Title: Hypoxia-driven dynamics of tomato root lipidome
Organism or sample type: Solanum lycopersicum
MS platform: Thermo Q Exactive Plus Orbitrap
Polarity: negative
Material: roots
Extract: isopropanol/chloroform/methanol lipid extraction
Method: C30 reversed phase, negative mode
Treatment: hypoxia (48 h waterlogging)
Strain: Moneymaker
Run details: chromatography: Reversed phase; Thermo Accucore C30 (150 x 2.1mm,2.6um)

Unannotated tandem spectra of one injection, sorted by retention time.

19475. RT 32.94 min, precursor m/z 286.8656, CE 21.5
#Ion m/z	relative abundance
51.0789	22
70.9056	146
112.9843	142
160.8880	82
197.8115	26
254.8753	1000
255.8756	33
261.1407	29
286.8639	37

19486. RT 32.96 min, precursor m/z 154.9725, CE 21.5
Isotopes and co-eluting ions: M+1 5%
#Ion m/z	relative abundance
58.9899	109
60.9856	265
68.9942	200
111.0801	21
112.9842	1000
154.9727	21

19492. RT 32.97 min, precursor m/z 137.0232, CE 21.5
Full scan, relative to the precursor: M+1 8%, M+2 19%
#Ion m/z	relative abundance
93.0332	898
93.0443	189
108.0201	227
137.0230	1000

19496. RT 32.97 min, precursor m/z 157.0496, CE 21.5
#Ion m/z	relative abundance
71.8902	39
73.9724	36
85.0642	44
89.0231	331
98.9375	403
99.9240	63
110.0260	39
111.0077	37
113.0594	473
113.9249	1000
117.9347	43
157.0494	229

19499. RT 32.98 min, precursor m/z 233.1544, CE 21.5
#Ion m/z	relative abundance
83.0486	12
100.9246	11
112.9842	135
116.9266	11
137.0031	18
138.9988	401
145.9234	11
157.8839	47
158.8826	24
158.8923	52
159.8930	59
161.9895	9
176.9417	16
188.9422	65
200.8654	48
200.9393	199
201.8642	14
201.9403	187
233.1518	1000

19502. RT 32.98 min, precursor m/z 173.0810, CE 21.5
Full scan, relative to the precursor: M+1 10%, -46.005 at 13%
#Ion m/z	relative abundance
59.0123	85
70.9965	121
71.9581	25
76.9574	42
78.9530	89
88.9872	26
111.0801	560
112.9841	147
127.1107	55
129.0544	54
129.0909	51
129.8770	29
145.0859	27
155.0706	34
156.8941	33
173.0809	1000

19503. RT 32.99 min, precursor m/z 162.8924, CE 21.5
#Ion m/z	relative abundance
85.0655	11
118.9916	29
119.0490	57
121.0384	12
162.8924	1000

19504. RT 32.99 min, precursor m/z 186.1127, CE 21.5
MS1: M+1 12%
#Ion m/z	relative abundance
99.9237	17
112.9841	26
125.0959	550
142.1227	17
142.8968	120
143.0695	20
158.8919	180
169.0852	26
186.1126	1000

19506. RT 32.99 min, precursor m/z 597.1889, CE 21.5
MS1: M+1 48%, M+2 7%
#Ion m/z	relative abundance
56.9505	28
81.0598	32
100.9320	207
112.9842	139
115.9194	540
133.0672	45
158.9743	1000
165.8316	32
359.6966	35
372.0237	35

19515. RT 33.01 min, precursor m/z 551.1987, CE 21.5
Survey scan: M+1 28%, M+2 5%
#Ion m/z	relative abundance
68.9942	112
112.9842	1000

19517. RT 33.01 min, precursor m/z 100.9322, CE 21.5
#Ion m/z	relative abundance
54.9574	16
57.0328	20
74.0860	17
100.9322	1000

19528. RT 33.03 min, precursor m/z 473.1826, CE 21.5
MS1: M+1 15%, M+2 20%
#Ion m/z	relative abundance
68.9942	98
112.9842	1000
208.9501	39
209.8457	42

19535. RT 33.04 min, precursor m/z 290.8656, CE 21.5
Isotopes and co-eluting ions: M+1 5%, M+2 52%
#Ion m/z	relative abundance
112.9841	24
164.8880	111
258.8757	1000
258.9041	23
290.8657	38

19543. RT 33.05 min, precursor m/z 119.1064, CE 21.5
#Ion m/z	relative abundance
61.9867	1000
70.9037	733
70.9079	817
100.9243	777
101.9228	322

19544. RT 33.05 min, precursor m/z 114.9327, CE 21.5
#Ion m/z	relative abundance
50.9932	34
68.9942	764
69.9976	58
71.0123	95
71.0488	41
97.9300	107
99.9242	391
114.9327	1000

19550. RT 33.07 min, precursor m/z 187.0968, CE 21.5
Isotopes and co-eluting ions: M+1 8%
#Ion m/z	relative abundance
59.0123	26
84.9375	18
89.8654	10
99.9244	43
100.9323	25
112.9847	13
115.9195	20
116.9269	17
123.0801	13
125.0959	485
126.0995	28
141.1272	20
142.8972	103
142.9435	12
143.0698	18
143.1060	22
143.8976	139
150.8101	13
158.8919	177
159.8930	245
169.0861	28
187.0968	1000

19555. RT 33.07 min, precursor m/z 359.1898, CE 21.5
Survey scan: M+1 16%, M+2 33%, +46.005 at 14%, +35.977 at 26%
#Ion m/z	relative abundance
107.9514	278
112.9839	619
233.1653	1000
271.2218	285
295.1823	625

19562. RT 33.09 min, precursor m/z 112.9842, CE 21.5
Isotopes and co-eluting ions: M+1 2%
#Ion m/z	relative abundance
59.0487	21
68.9942	1000
112.9842	101

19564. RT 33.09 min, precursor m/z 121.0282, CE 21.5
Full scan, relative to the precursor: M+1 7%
#Ion m/z	relative abundance
69.7853	177
69.7895	26
73.2640	15
94.0284	45
121.0282	1000

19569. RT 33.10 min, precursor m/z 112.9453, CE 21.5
#Ion m/z	relative abundance
59.0487	21
68.9942	1000

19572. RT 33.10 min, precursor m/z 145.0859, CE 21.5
#Ion m/z	relative abundance
50.9862	23
66.9602	22
72.9543	24
83.0487	224
99.0802	172
99.9246	59
100.9323	425
101.0595	199
101.9323	25
115.9193	1000
116.9194	106
116.9268	38
138.1627	23
145.0857	219

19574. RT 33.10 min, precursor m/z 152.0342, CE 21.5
#Ion m/z	relative abundance
119.8990	31
120.8948	28
122.0359	32
152.0343	1000

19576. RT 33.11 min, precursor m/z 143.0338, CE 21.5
#Ion m/z	relative abundance
62.9346	278
108.0064	254
113.9249	1000

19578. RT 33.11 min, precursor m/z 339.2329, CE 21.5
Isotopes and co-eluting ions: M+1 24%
#Ion m/z	relative abundance
163.1114	36
339.2329	1000

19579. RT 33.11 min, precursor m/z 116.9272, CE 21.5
#Ion m/z	relative abundance
70.8846	7
70.8889	6
71.0487	7
73.0280	34
99.9243	109
100.9244	11
116.9271	1000

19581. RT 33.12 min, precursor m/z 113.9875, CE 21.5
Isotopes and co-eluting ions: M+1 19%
#Ion m/z	relative abundance
57.0330	27
59.0487	52
68.9942	1000
69.9976	881
97.9301	34
113.9876	187

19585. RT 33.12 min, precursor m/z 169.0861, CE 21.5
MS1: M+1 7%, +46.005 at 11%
#Ion m/z	relative abundance
57.0328	32
69.0330	34
71.0487	73
83.0483	32
97.0645	95
125.0217	24
125.0597	67
125.0959	1000
126.0988	30
134.8937	30
141.0908	36
144.8427	24
169.0861	393

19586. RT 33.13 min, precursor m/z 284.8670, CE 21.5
#Ion m/z	relative abundance
112.9842	125
158.8892	128
252.8771	1000
284.8677	35

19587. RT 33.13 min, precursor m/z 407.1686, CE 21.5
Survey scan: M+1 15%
#Ion m/z	relative abundance
53.5066	27
59.1531	27
68.9941	107
70.9418	135
112.9842	1000

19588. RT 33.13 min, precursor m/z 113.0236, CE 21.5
#Ion m/z	relative abundance
68.9942	1000
